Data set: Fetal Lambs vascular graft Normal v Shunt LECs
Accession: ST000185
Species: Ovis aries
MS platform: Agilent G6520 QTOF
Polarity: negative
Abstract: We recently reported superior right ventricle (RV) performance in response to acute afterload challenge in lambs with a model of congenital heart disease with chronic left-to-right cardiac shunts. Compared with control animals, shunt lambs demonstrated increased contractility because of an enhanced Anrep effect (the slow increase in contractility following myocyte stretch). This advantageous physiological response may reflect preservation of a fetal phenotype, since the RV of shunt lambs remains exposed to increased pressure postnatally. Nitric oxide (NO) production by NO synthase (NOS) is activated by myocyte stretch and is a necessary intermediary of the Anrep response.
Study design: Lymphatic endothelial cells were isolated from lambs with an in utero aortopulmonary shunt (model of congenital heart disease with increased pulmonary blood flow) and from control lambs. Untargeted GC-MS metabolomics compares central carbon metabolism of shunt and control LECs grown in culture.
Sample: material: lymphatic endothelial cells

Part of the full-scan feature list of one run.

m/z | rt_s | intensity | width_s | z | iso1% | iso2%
192.994 | 1102 | 2.4e3 | 51 | - | - | -
780.026 | 1103 | 1.5e3 | 400 | 1 | 26 | -
254.900 | 1104 | 2.6e3 | 17 | - | - | -
742.066 | 1104 | 1.6e3 | 12 | 1 | 35 | -
398.806 | 1104 | 1.5e3 | 13 | - | - | -
192.893 | 1105 | 1.4e3 | 17 | - | - | -
114.926 | 1105 | 1.3e3 | 197 | - | - | -
452.093 | 1106 | 2.3e3 | 12 | 1 | 34 | 16
276.858 | 1106 | 2.1e3 | 68 | - | - | -
616.979 | 1107 | 3.3e3 | 10 | 1 | 22 | -
601.008 | 1107 | 3.3e3 | 11 | 1 | 21 | -
638.963 | 1107 | 2.3e3 | 10 | 1 | 22 | -
402.993 | 1107 | 1.7e3 | 13 | - | - | -
622.990 | 1107 | 1.5e3 | 10 | - | - | -
206.912 | 1112 | 1.3e3 | 58 | - | - | -
132.936 | 1113 | 2.0e3 | 267 | - | - | -
416.805 | 1113 | 1.7e3 | 7 | - | - | -
412.813 | 1113 | 1.7e3 | 22 | - | - | -
222.887 | 1113 | 1.6e3 | 42 | - | - | -
685.198 | 1114 | 2.3e3 | 14 | 1 | 35 | -
398.800 | 1114 | 1.4e3 | 12 | - | - | -
326.851 | 1115 | 3.2e3 | 96 | - | - | -
173.007 | 1115 | 1.6e3 | 8 | - | - | -
402.009 | 1116 | 2.5e3 | 11 | - | - | -
384.812 | 1116 | 1.6e3 | 74 | - | - | -
129.019 | 1117 | 2.4e3 | 11 | - | - | -
382.819 | 1117 | 1.4e3 | 95 | - | - | -
256.883 | 1118 | 2.7e3 | 11 | - | - | -
179.013 | 1118 | 2.3e3 | 53 | - | - | -
216.928 | 1118 | 1.5e3 | 8 | - | - | -
244.962 | 1119 | 1.8e3 | 54 | - | - | -
260.881 | 1120 | 2.6e3 | 100 | - | - | -
278.849 | 1120 | 1.7e3 | 7 | - | - | -
400.793 | 1120 | 1.7e3 | 30 | - | - | -
416.810 | 1121 | 1.4e3 | 10 | - | - | -
342.826 | 1122 | 2.3e3 | 45 | - | - | -
194.937 | 1123 | 1.3e3 | 45 | - | - | -
154.942 | 1125 | 4.3e3 | 8 | - | - | -
235.006 | 1126 | 4.1e3 | 36 | - | - | -
398.800 | 1126 | 1.3e3 | 6 | - | - | -
174.940 | 1128 | 2.1e3 | 15 | - | - | -
424.974 | 1129 | 2.6e3 | 11 | - | - | -
192.890 | 1129 | 1.4e3 | 20 | - | - | -
440.947 | 1130 | 1.7e3 | 10 | - | - | -
866.006 | 1133 | 1.4e3 | 59 | - | - | -
346.055 | 1134 | 2.7e3 | 13 | - | - | -
440.036 | 1134 | 1.7e3 | 6 | - | - | -
485.958 | 1135 | 3.0e3 | 13 | - | - | -
478.993 | 1135 | 1.7e3 | 13 | - | - | -
583.937 | 1135 | 1.3e3 | 11 | - | - | -
463.021 | 1137 | 2.6e3 | 12 | - | - | -
469.983 | 1137 | 2.5e3 | 12 | - | - | -
440.039 | 1137 | 1.9e3 | 12 | - | - | -
235.007 | 1138 | 3.4e3 | 51 | - | - | -
134.047 | 1138 | 2.8e3 | 14 | - | - | -
605.998 | 1138 | 1.5e3 | 217 | - | - | -
342.826 | 1139 | 1.8e3 | 74 | - | - | -
342.823 | 1141 | 2.1e3 | 16 | - | - | -
256.891 | 1143 | 2.3e3 | 44 | - | - | -
122.967 | 1144 | 5.0e3 | 376 | - | - | -
222.884 | 1144 | 1.7e3 | 8 | - | - | -
244.960 | 1144 | 1.5e3 | 9 | - | - | -
176.985 | 1145 | 1.6e3 | 22 | - | - | -
310.876 | 1150 | 3.2e3 | 92 | - | - | -
207.067 | 1150 | 3.0e3 | 106 | - | - | -
236.867 | 1151 | 2.4e3 | 45 | - | - | -
244.905 | 1152 | 2.4e3 | 91 | - | - | -
244.964 | 1152 | 1.7e3 | 38 | - | - | -
254.897 | 1153 | 2.9e3 | 135 | - | - | -
249.017 | 1155 | 4.2e3 | 112 | - | - | -
216.924 | 1156 | 2.3e3 | 7 | - | - | -
118.947 | 1157 | 3.5e3 | 3 | - | - | -
240.889 | 1157 | 2.0e3 | 31 | - | - | -
398.799 | 1157 | 1.6e3 | 20 | - | - | -
294.894 | 1157 | 1.5e3 | 12 | - | - | -
176.982 | 1157 | 1.5e3 | 60 | - | - | -
400.798 | 1157 | 1.4e3 | 33 | - | - | -
174.946 | 1160 | 2.1e3 | 15 | - | - | -
232.916 | 1160 | 1.4e3 | 15 | - | - | -
192.889 | 1162 | 1.7e3 | 65 | - | - | -
416.813 | 1162 | 1.5e3 | 11 | - | - | -
171.136 | 1162 | 1.4e3 | 11 | - | - | -
192.993 | 1163 | 2.1e3 | 40 | - | - | -
412.824 | 1163 | 1.4e3 | 9 | - | - | -
414.814 | 1165 | 1.5e3 | 6 | - | - | -
262.873 | 1167 | 1.4e3 | 19 | - | - | -
366.843 | 1168 | 1.5e3 | 90 | - | - | -
412.820 | 1168 | 1.4e3 | 18 | - | - | -
206.911 | 1170 | 1.5e3 | 43 | - | - | -
179.015 | 1171 | 2.0e3 | 12 | - | - | -
276.855 | 1175 | 1.4e3 | 17 | - | - | -
256.896 | 1179 | 2.1e3 | 132 | - | - | -
174.949 | 1179 | 1.7e3 | 7 | - | - | -
401.981 | 1184 | 3.8e3 | 11 | - | - | -
423.963 | 1184 | 1.6e3 | 11 | - | - | -
395.972 | 1185 | 2.0e3 | 11 | 1 | 22 | -
386.005 | 1185 | 1.9e3 | 11 | - | - | -
238.034 | 1185 | 1.8e3 | 10 | - | - | -
439.933 | 1185 | 1.5e3 | 12 | - | - | -
216.051 | 1186 | 3.0e3 | 11 | - | - | -
417.953 | 1186 | 2.5e3 | 9 | - | - | -
172.062 | 1186 | 2.2e3 | 10 | - | - | -
663.108 | 1186 | 1.7e3 | 8 | 1 | 31 | -
196.061 | 1186 | 1.5e3 | 9 | - | - | -
442.014 | 1187 | 3.6e3 | 13 | 1 | 18 | -
338.986 | 1190 | 3.6e3 | 9 | - | - | -
412.816 | 1190 | 1.5e3 | 14 | - | - | -
172.830 | 1191 | 1.8e3 | 67 | - | - | -
414.809 | 1191 | 1.6e3 | 28 | 1 | 30 | -
481.974 | 1197 | 2.0e3 | 13 | - | - | -
706.991 | 1197 | 1.6e3 | 25 | - | - | -
236.867 | 1197 | 1.4e3 | 6 | - | - | -
174.949 | 1199 | 1.6e3 | 19 | - | - | -
414.811 | 1201 | 1.8e3 | 75 | - | - | -
526.920 | 1203 | 1.4e3 | 14 | - | - | -
402.991 | 1205 | 1.6e3 | 11 | - | - | -
504.940 | 1209 | 2.8e3 | 13 | - | - | -
242.964 | 1209 | 2.3e3 | 15 | - | - | -
244.963 | 1210 | 2.0e3 | 34 | - | - | -
426.021 | 1211 | 4.0e3 | 20 | 1 | 16 | -
543.942 | 1213 | 4.5e3 | 19 | 1 | 15 | 15
134.046 | 1213 | 2.5e3 | 19 | - | - | -
346.055 | 1213 | 1.7e3 | 17 | - | - | -
235.008 | 1214 | 3.2e3 | 30 | - | - | -
549.948 | 1215 | 3.8e3 | 19 | 1 | 24 | -
565.924 | 1215 | 3.6e3 | 19 | - | - | -
436.853 | 1216 | 1.3e3 | 52 | - | - | -
192.890 | 1217 | 1.5e3 | 11 | - | - | -
194.880 | 1220 | 1.8e3 | 41 | - | - | -
412.822 | 1223 | 1.4e3 | 22 | - | - | -
194.939 | 1225 | 2.0e3 | 41 | - | - | -
156.952 | 1231 | 1.4e3 | 15 | - | - | -
414.816 | 1234 | 1.6e3 | 9 | - | - | -
310.879 | 1235 | 2.3e3 | 90 | - | - | -
207.067 | 1237 | 2.9e3 | 63 | - | - | -
258.916 | 1238 | 1.3e3 | 9 | - | - | -
235.007 | 1239 | 2.9e3 | 14 | - | - | -
210.914 | 1239 | 1.5e3 | 93 | - | - | -
260.882 | 1241 | 1.6e3 | 44 | - | - | -
192.993 | 1243 | 2.2e3 | 57 | - | - | -
156.949 | 1245 | 1.3e3 | 8 | - | - | -
412.820 | 1247 | 1.5e3 | 8 | - | - | -
244.905 | 1251 | 1.9e3 | 92 | - | - | -
235.009 | 1252 | 2.8e3 | 48 | - | - | -
192.889 | 1256 | 1.8e3 | 49 | - | - | -
192.894 | 1261 | 1.9e3 | 18 | - | - | -
156.952 | 1262 | 1.6e3 | 19 | - | - | -
194.880 | 1263 | 2.0e3 | 72 | - | - | -
521.981 | 1264 | 1.9e3 | 15 | - | - | -
248.971 | 1265 | 1.6e3 | 89 | - | - | -
254.899 | 1267 | 2.5e3 | 45 | - | - | -
706.993 | 1271 | 1.5e3 | 228 | - | - | -
414.817 | 1273 | 1.6e3 | 6 | - | - | -
174.950 | 1275 | 2.1e3 | 84 | - | - | -
412.822 | 1277 | 1.4e3 | 16 | - | - | -
438.855 | 1278 | 1.6e3 | 14 | - | - | -
244.964 | 1279 | 2.4e3 | 46 | - | - | -
217.000 | 1280 | 2.8e3 | 7 | - | - | -
408.857 | 1280 | 1.3e3 | 29 | - | - | -
438.850 | 1281 | 1.3e3 | 19 | - | - | -
436.854 | 1286 | 1.5e3 | 49 | - | - | -
414.811 | 1287 | 1.5e3 | 14 | - | - | -
174.949 | 1292 | 1.8e3 | 9 | - | - | -
196.881 | 1293 | 1.4e3 | 25 | - | - | -
258.914 | 1293 | 1.3e3 | 8 | - | - | -
235.013 | 1298 | 2.5e3 | 5 | - | - | -
156.950 | 1303 | 1.9e3 | 51 | - | - | -
244.964 | 1303 | 1.9e3 | 154 | - | - | -
283.261 | 1304 | 2.4e3 | 9 | 1 | 30 | -
254.899 | 1307 | 2.6e3 | 25 | - | - | -
235.032 | 1307 | 1.7e3 | 9 | - | - | -
210.914 | 1308 | 1.7e3 | 95 | - | - | -
258.918 | 1308 | 1.5e3 | 6 | - | - | -
192.889 | 1310 | 1.9e3 | 9 | - | - | -
216.926 | 1311 | 1.3e3 | 6 | - | - | -
196.881 | 1314 | 1.4e3 | 15 | - | - | -
176.982 | 1315 | 1.5e3 | 69 | - | - | -
192.993 | 1316 | 1.9e3 | 22 | - | - | -
252.904 | 1316 | 1.8e3 | 22 | - | - | -
414.818 | 1319 | 1.4e3 | 6 | - | - | -
258.919 | 1320 | 1.4e3 | 22 | - | - | -
194.880 | 1321 | 2.6e3 | 74 | - | - | -
192.888 | 1322 | 1.8e3 | 13 | - | - | -
216.923 | 1322 | 1.5e3 | 82 | - | - | -
193.026 | 1325 | 1.4e3 | 20 | - | - | -
410.851 | 1328 | 1.4e3 | 25 | - | - | -
216.920 | 1328 | 1.4e3 | 6 | - | - | -
176.980 | 1330 | 1.5e3 | 29 | - | - | -
294.896 | 1331 | 1.4e3 | 18 | - | - | -
235.009 | 1332 | 2.7e3 | 10 | - | - | -
192.992 | 1333 | 1.7e3 | 14 | - | - | -
436.853 | 1341 | 1.4e3 | 45 | - | - | -
256.898 | 1342 | 2.0e3 | 28 | - | - | -
192.888 | 1344 | 1.8e3 | 15 | - | - | -
176.929 | 1344 | 1.7e3 | 85 | - | - | -
223.021 | 1344 | 1.4e3 | 41 | - | - | -
196.879 | 1345 | 1.9e3 | 31 | - | - | -
414.814 | 1345 | 1.4e3 | 19 | - | - | -
252.902 | 1346 | 1.8e3 | 30 | - | - | -
414.810 | 1348 | 1.4e3 | 7 | - | - | -
